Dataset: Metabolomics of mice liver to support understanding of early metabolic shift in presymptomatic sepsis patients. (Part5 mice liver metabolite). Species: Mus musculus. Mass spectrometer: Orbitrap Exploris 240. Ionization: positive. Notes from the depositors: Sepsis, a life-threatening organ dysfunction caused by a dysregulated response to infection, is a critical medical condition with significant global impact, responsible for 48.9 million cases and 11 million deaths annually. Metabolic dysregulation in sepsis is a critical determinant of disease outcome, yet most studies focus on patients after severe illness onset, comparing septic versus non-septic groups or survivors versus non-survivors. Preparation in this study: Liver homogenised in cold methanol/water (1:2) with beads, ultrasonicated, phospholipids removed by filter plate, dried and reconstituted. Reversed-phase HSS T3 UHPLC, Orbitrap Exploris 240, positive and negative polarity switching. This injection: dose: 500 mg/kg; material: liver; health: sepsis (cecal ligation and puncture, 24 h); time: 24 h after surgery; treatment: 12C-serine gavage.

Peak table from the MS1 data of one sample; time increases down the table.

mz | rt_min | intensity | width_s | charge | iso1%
703.392 | 6.87 | 1.5e5 | 5 | - | -
548.328 | 6.87 | 1.4e5 | 3 | - | -
187.133 | 6.87 | 1.3e5 | 5 | - | -
287.148 | 6.87 | 1.1e5 | 19 | - | -
834.765 | 6.87 | 1.1e5 | 3 | - | -
242.115 | 6.87 | 7.8e4 | 3 | - | -
761.747 | 6.87 | 7.7e4 | 3 | - | -
210.089 | 6.87 | 7.3e4 | 3 | - | -
109.101 | 6.88 | 4.5e5 | 7 | - | -
781.212 | 6.88 | 2.4e5 | 3 | - | -
781.325 | 6.88 | 2.2e5 | 2 | - | -
781.434 | 6.88 | 1.9e5 | 4 | - | -
372.259 | 6.88 | 1.8e5 | 4 | - | -
703.291 | 6.88 | 1.5e5 | 3 | - | -
878.736 | 6.88 | 1.2e5 | 3 | - | -
255.121 | 6.88 | 7.1e4 | 6 | - | -
718.722 | 6.89 | 6.0e5 | 3 | 3 | 114
582.659 | 6.89 | 4.2e5 | 3 | 3 | 90
781.100 | 6.89 | 3.0e5 | 3 | - | -
703.091 | 6.89 | 1.8e5 | 3 | - | -
781.545 | 6.89 | 1.6e5 | 4 | - | -
741.571 | 6.89 | 1.3e5 | 3 | 3 | 107
742.073 | 6.89 | 1.1e5 | 3 | - | -
878.863 | 6.89 | 8.9e4 | 3 | - | -
163.039 | 6.89 | 7.8e4 | 3 | - | -
419.316 | 6.89 | 7.3e4 | 334 | - | -
93.070 | 6.89 | 6.8e4 | 20 | - | -
460.780 | 6.89 | 5.7e4 | 25 | - | -
245.150 | 6.90 | 6.3e5 | 3 | - | -
241.068 | 6.90 | 4.7e5 | 3 | - | -
140.107 | 6.90 | 4.0e5 | 3 | - | -
95.085 | 6.90 | 3.9e5 | 7 | - | -
283.105 | 6.90 | 1.9e5 | 3 | - | -
709.049 | 6.90 | 1.7e5 | 3 | - | -
237.170 | 6.90 | 1.7e5 | 8 | - | -
112.112 | 6.90 | 1.6e5 | 3 | - | -
173.081 | 6.92 | 5.9e5 | 3 | - | -
696.439 | 6.92 | 4.1e5 | 3 | - | -
234.134 | 6.92 | 3.9e5 | 2 | - | -
357.236 | 6.92 | 3.9e5 | 3 | - | -
348.722 | 6.92 | 3.9e5 | 3 | - | -
239.089 | 6.92 | 1.9e5 | 3 | - | -
155.070 | 6.92 | 1.4e5 | 4 | - | -
228.232 | 6.92 | 8.6e4 | 5 | - | -
111.044 | 6.92 | 8.1e4 | 5 | - | -
333.300 | 6.92 | 7.3e4 | 184 | - | -
230.183 | 6.92 | 5.9e4 | 6 | - | -
784.754 | 6.93 | 3.6e5 | 3 | 3 | 122
502.786 | 6.93 | 2.8e5 | 3 | - | -
130.963 | 6.93 | 1.0e5 | 103 | - | -
199.096 | 6.93 | 9.0e4 | 14 | - | -
689.711 | 6.94 | 4.4e5 | 3 | 3 | 113
629.301 | 6.94 | 4.1e5 | 2 | 2 | 62
537.293 | 6.94 | 1.2e5 | 3 | - | -
215.093 | 6.94 | 8.9e4 | 342 | - | -
193.122 | 6.94 | 7.1e4 | 9 | - | -
379.249 | 6.95 | 6.1e5 | 3 | - | -
227.175 | 6.95 | 4.0e5 | 3 | - | -
498.804 | 6.95 | 3.3e5 | 5 | 2 | 55
370.736 | 6.95 | 2.8e5 | 3 | - | -
199.180 | 6.95 | 2.8e5 | 27 | - | -
662.857 | 6.95 | 2.8e5 | 3 | 2 | 81
539.645 | 6.95 | 2.8e5 | 2 | - | -
272.197 | 6.95 | 2.8e5 | 3 | - | -
298.163 | 6.95 | 2.7e5 | 3 | - | -
740.464 | 6.95 | 2.6e5 | 2 | - | -
87.044 | 6.95 | 1.7e5 | 19 | - | -
258.170 | 6.95 | 1.4e5 | 3 | - | -
416.285 | 6.95 | 1.3e5 | 3 | - | -
201.112 | 6.95 | 1.3e5 | 6 | - | -
946.507 | 6.95 | 9.5e4 | 4 | - | -
243.122 | 6.95 | 6.6e4 | 11 | - | -
175.036 | 6.95 | 5.7e4 | 7 | - | -
294.179 | 6.96 | 4.4e5 | 3 | - | -
115.075 | 6.96 | 3.2e5 | 3 | - | -
933.172 | 6.96 | 2.1e5 | 3 | - | -
709.397 | 6.96 | 2.0e5 | 3 | - | -
84.960 | 6.96 | 1.9e5 | 125 | - | -
223.094 | 6.96 | 8.2e4 | 8 | - | -
217.068 | 6.96 | 7.5e4 | 59 | - | -
198.149 | 6.96 | 6.7e4 | 5 | - | -
933.407 | 6.97 | 5.9e5 | 3 | - | -
933.348 | 6.97 | 5.4e5 | 3 | - | -
933.465 | 6.97 | 5.1e5 | 3 | 1 | 15
279.170 | 6.97 | 5.1e5 | 3 | - | -
933.288 | 6.97 | 4.1e5 | 4 | - | -
453.344 | 6.97 | 3.7e5 | 3 | - | -
933.584 | 6.97 | 3.1e5 | 3 | - | -
933.644 | 6.97 | 2.2e5 | 3 | 1 | 37
933.229 | 6.97 | 2.0e5 | 3 | - | -
936.697 | 6.97 | 1.4e5 | 3 | - | -
430.265 | 6.97 | 1.4e5 | 3 | - | -
180.102 | 6.97 | 8.4e4 | 8 | - | -
933.525 | 6.98 | 3.9e5 | 4 | - | -
392.749 | 6.98 | 2.1e5 | 3 | - | -
632.336 | 6.98 | 1.8e5 | 3 | - | -
933.698 | 6.98 | 1.7e5 | 3 | - | -
933.760 | 6.98 | 1.6e5 | 3 | 1 | 43
281.196 | 6.98 | 1.5e5 | 6 | - | -
842.446 | 6.98 | 1.2e5 | 3 | 3 | 165
763.402 | 6.99 | 5.7e5 | 3 | - | -
763.326 | 6.99 | 5.5e5 | 3 | - | -
826.851 | 6.99 | 4.7e5 | 3 | - | -
763.248 | 6.99 | 4.4e5 | 3 | - | -
826.686 | 6.99 | 4.3e5 | 3 | 3 | 130
902.019 | 6.99 | 3.8e5 | 3 | - | -
827.101 | 6.99 | 3.6e5 | 3 | - | -
901.929 | 6.99 | 3.3e5 | 3 | - | -
763.633 | 6.99 | 2.8e5 | 3 | - | -
826.602 | 6.99 | 2.8e5 | 3 | 3 | 152
708.945 | 6.99 | 2.6e5 | 3 | - | -
902.109 | 6.99 | 2.6e5 | 3 | - | -
709.090 | 6.99 | 1.7e5 | 4 | - | -
763.708 | 6.99 | 1.6e5 | 3 | - | -
709.160 | 6.99 | 1.3e5 | 3 | - | -
902.478 | 6.99 | 1.0e5 | 3 | - | -
764.941 | 6.99 | 9.5e4 | 4 | - | -
578.375 | 6.99 | 7.6e4 | 8 | - | -
826.768 | 7.00 | 6.4e5 | 3 | - | -
618.098 | 7.00 | 5.3e5 | 3 | 2 | 98
763.556 | 7.00 | 5.2e5 | 3 | - | -
763.479 | 7.00 | 4.3e5 | 3 | - | -
277.128 | 7.00 | 3.6e5 | 2 | - | -
823.796 | 7.00 | 3.6e5 | 3 | 3 | 143
827.184 | 7.00 | 3.4e5 | 3 | - | -
299.110 | 7.00 | 3.2e5 | 2 | - | -
195.099 | 7.00 | 3.0e5 | 3 | - | -
252.207 | 7.00 | 2.7e5 | 3 | - | -
618.850 | 7.00 | 2.6e5 | 3 | - | -
901.837 | 7.00 | 2.2e5 | 5 | - | -
902.200 | 7.00 | 2.2e5 | 3 | - | -
426.213 | 7.00 | 2.1e5 | 3 | - | -
901.746 | 7.00 | 2.1e5 | 3 | - | -
708.874 | 7.00 | 1.7e5 | 3 | - | -
127.112 | 7.00 | 9.3e4 | 10 | - | -
227.212 | 7.02 | 4.1e5 | 3 | - | -
294.215 | 7.02 | 3.2e5 | 2 | - | -
197.078 | 7.02 | 1.6e5 | 3 | - | -
240.121 | 7.02 | 1.4e5 | 3 | - | -
175.096 | 7.02 | 1.2e5 | 3 | - | -
117.070 | 7.02 | 1.1e5 | 3 | - | -
157.086 | 7.02 | 1.0e5 | 6 | - | -
756.450 | 7.03 | 3.2e5 | 3 | 2 | 79
116.107 | 7.03 | 2.1e5 | 5 | - | -
891.486 | 7.03 | 1.7e5 | 3 | - | -
780.176 | 7.03 | 1.4e5 | 3 | - | -
780.049 | 7.03 | 1.2e5 | 3 | - | -
780.301 | 7.03 | 9.3e4 | 3 | - | -
231.159 | 7.03 | 8.9e4 | 5 | - | -
83.049 | 7.03 | 5.6e4 | 4 | - | -
636.090 | 7.04 | 4.9e5 | 3 | 2 | 41
277.158 | 7.04 | 4.5e5 | 3 | - | -
635.840 | 7.04 | 4.1e5 | 3 | - | -
212.176 | 7.04 | 3.1e5 | 3 | - | -
528.351 | 7.04 | 2.6e5 | 3 | - | -
847.452 | 7.04 | 2.0e5 | 3 | 3 | 89
143.118 | 7.04 | 1.1e5 | 3 | - | -
779.924 | 7.04 | 8.6e4 | 3 | - | -
249.170 | 7.04 | 8.3e4 | 4 | - | -
378.813 | 7.04 | 6.0e4 | 6 | - | -
243.122 | 7.04 | 5.8e4 | 5 | - | -
255.121 | 7.04 | 5.8e4 | 4 | - | -
111.117 | 7.05 | 2.3e5 | 4 | - | -
69.070 | 7.05 | 2.1e5 | 3 | - | -
158.118 | 7.05 | 1.8e5 | 4 | - | -
123.080 | 7.05 | 1.6e5 | 37 | - | -
213.110 | 7.05 | 1.6e5 | 5 | - | -
271.115 | 7.05 | 1.1e5 | 9 | - | -
221.138 | 7.05 | 8.6e4 | 5 | - | -
159.102 | 7.05 | 7.2e4 | 3 | - | -
193.122 | 7.05 | 7.0e4 | 6 | - | -
203.121 | 7.06 | 7.1e5 | 4 | 1 | 10
707.637 | 7.06 | 5.7e5 | 3 | 2 | 54
364.233 | 7.06 | 5.3e5 | 3 | - | -
141.091 | 7.06 | 2.5e5 | 6 | - | -
812.950 | 7.06 | 1.5e5 | 2 | - | -
283.263 | 7.06 | 6.9e4 | 342 | - | -
707.888 | 7.07 | 4.8e5 | 3 | - | -
453.344 | 7.07 | 4.0e5 | 3 | - | -
707.387 | 7.07 | 3.3e5 | 3 | 1 | 56
325.222 | 7.07 | 3.0e5 | 5 | - | -
836.972 | 7.07 | 1.8e5 | 3 | - | -
723.393 | 7.07 | 1.3e5 | 3 | - | -
342.249 | 7.07 | 8.2e4 | 5 | - | -
132.102 | 7.07 | 6.9e4 | 4 | - | -
376.226 | 7.07 | 6.4e4 | 3 | - | -
769.606 | 7.08 | 1.4e5 | 5 | - | -
705.056 | 7.08 | 1.2e5 | 3 | - | -
540.304 | 7.09 | 5.1e5 | 3 | 2 | 58
769.152 | 7.09 | 3.0e5 | 3 | - | -
846.066 | 7.09 | 2.9e5 | 3 | - | -
769.242 | 7.09 | 2.8e5 | 3 | - | -
845.967 | 7.09 | 2.5e5 | 5 | - | -
769.335 | 7.09 | 2.5e5 | 3 | 1 | 57
769.427 | 7.09 | 2.0e5 | 3 | 1 | 78
845.868 | 7.09 | 1.9e5 | 3 | 2 | 79
769.060 | 7.09 | 1.8e5 | 3 | - | -
769.517 | 7.09 | 1.7e5 | 5 | - | -
770.611 | 7.09 | 1.2e5 | 4 | - | -
845.765 | 7.09 | 1.1e5 | 5 | 2 | 159
